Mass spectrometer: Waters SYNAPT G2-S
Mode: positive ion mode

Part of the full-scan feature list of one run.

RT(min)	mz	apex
0.32	266.115	6.5e2
0.34	281.086	7.0e3
0.34	386.118	1.5e3
0.34	287.088	8.7e2
0.34	494.194	6.6e2
0.36	318.072	6.9e2
0.37	352.122	1.3e3
0.37	288.083	1.2e3
0.37	423.158	1.0e3
0.37	346.067	8.6e2
0.37	407.184	6.8e2
0.37	725.217	6.4e2
0.44	503.099	7.5e2
0.44	403.095	7.1e2
0.46	688.188	1.5e3
0.46	289.067	1.3e3
0.46	247.036	7.1e2
0.48	351.110	6.3e2
0.53	305.041	8.1e2
0.55	283.089	6.7e2
0.57	155.068	6.1e2
0.64	836.234	9.7e2
0.66	282.089	9.8e2
0.66	403.099	6.1e2
0.68	278.098	9.0e2
0.69	355.064	1.5e3
0.69	283.084	7.6e2
0.71	705.127	9.0e2
0.71	446.128	7.3e2
0.71	356.064	6.9e2
0.71	294.070	6.6e2
0.73	281.047	1.3e3
0.84	403.095	7.3e2
0.86	294.167	6.8e2
1.01	801.242	1.1e3
1.07	503.099	7.8e2
1.11	780.146	8.0e2
1.16	420.233	6.6e2
1.21	837.219	6.3e2
1.23	802.231	7.8e2
